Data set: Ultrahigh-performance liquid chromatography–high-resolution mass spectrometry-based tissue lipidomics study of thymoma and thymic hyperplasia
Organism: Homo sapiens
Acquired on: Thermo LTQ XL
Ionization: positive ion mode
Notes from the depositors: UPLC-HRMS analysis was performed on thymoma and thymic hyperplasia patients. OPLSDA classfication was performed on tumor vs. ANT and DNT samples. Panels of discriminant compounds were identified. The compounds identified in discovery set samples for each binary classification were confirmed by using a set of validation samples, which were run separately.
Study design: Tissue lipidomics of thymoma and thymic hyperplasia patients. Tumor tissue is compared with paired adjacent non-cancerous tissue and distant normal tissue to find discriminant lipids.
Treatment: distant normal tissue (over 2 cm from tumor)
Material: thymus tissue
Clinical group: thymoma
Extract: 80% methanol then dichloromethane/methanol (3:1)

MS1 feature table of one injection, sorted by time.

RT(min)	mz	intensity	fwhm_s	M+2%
4.41	556.508	5.1e3	11	-
4.41	512.259	4.4e3	9	-
4.41	232.190	4.1e3	12	-
4.43	128.127	1.6e4	11	-
4.43	273.493	8.7e3	9	-
4.43	198.631	8.2e3	10	-
4.43	513.612	7.4e3	8	-
4.43	366.371	7.1e3	9	-
4.43	128.252	5.5e3	9	-
4.43	513.735	4.7e3	8	-
4.43	618.301	4.7e3	12	-
4.43	512.242	4.4e3	5	-
4.43	966.093	3.8e3	15	-
4.43	800.577	3.6e3	12	-
4.43	512.215	3.6e3	6	-
4.43	554.547	3.4e3	9	-
4.43	515.888	3.2e3	9	-
4.45	513.543	2.0e4	9	-
4.45	705.719	6.7e3	7	-
4.45	198.628	5.9e3	5	-
4.45	512.235	4.8e3	8	-
4.45	448.391	4.2e3	8	-
4.45	513.682	4.0e3	10	-
4.45	513.700	3.9e3	8	-
4.45	512.205	3.8e3	6	-
4.45	115.086	3.5e3	21	-
4.45	512.196	3.3e3	9	-
4.46	512.484	7.5e4	10	8
4.46	512.529	4.4e4	9	11
4.46	512.536	3.2e4	10	8
4.46	513.530	1.5e4	10	-
4.46	512.398	1.1e4	6	-
4.46	196.741	6.6e3	6	-
4.46	414.347	4.2e3	15	-
4.46	512.818	3.6e3	9	-
4.46	357.382	3.6e3	7	-
4.48	340.356	1.8e4	7	-
4.48	512.438	1.7e4	11	-
4.48	679.704	1.1e4	7	-
4.50	512.422	1.1e4	12	-
4.50	196.745	1.0e4	9	-
4.50	402.392	3.8e3	122	-
4.51	198.636	6.3e3	6	-
4.51	535.397	5.8e3	7	-
4.53	580.454	6.9e3	10	-
4.53	385.414	4.1e3	14	-
4.55	145.169	8.1e4	28	-
4.55	203.052	3.3e3	11	-
4.55	158.081	3.2e3	168	-
4.56	538.517	5.6e4	11	5
4.56	123.055	5.2e4	30	-
4.58	804.550	6.9e3	10	-
4.60	802.592	5.4e3	11	-
4.60	146.117	3.4e3	38	-
4.62	430.406	1.2e4	79	-
4.65	906.255	4.0e3	90	-
4.67	429.404	7.3e4	78	-
4.67	138.054	1.3e4	61	-
4.69	116.143	4.5e4	15	-
4.69	437.344	2.3e4	54	-
4.73	698.495	5.4e3	12	-
4.73	130.122	3.9e3	19	-
4.75	117.138	5.7e4	13	-
4.75	115.122	3.4e4	96	-
4.75	496.506	1.2e4	8	-
4.75	172.096	3.3e3	68	-
4.76	429.371	3.8e4	13	-
4.78	528.496	6.4e3	10	-
4.78	385.344	4.8e3	8	-
4.80	726.527	5.2e3	10	-
4.80	112.050	4.0e3	18	-
4.82	572.486	1.1e4	70	-
4.82	196.741	5.5e3	12	-
4.82	416.371	4.9e3	49	-
4.82	800.576	3.3e3	17	-
4.82	157.133	3.2e3	10	-
4.84	780.551	2.2e4	9	-
4.86	228.196	3.5e3	10	-
4.88	658.621	4.8e3	59	-
4.88	462.392	3.5e3	8	-
4.90	628.584	7.3e3	10	21
4.91	427.355	3.0e4	8	-
4.91	548.516	6.7e3	6	-
4.91	198.629	3.7e3	12	-
4.95	127.086	3.4e3	7	-
4.97	119.089	5.3e3	62	-
4.99	652.632	6.5e3	9	-
5.01	196.154	6.0e3	54	-
5.01	464.371	6.0e3	60	-
5.01	678.503	5.4e3	9	-
5.03	547.517	1.0e4	9	-
5.03	325.219	5.3e3	77	-
5.03	196.738	5.3e3	9	-
5.04	686.179	8.7e3	15	38
5.04	131.117	3.7e3	36	-
5.04	246.242	3.7e3	16	-
5.06	614.595	3.5e3	31	-
5.08	113.107	3.7e4	130	-
5.10	198.630	3.7e3	8	-
5.12	830.566	2.5e4	10	-
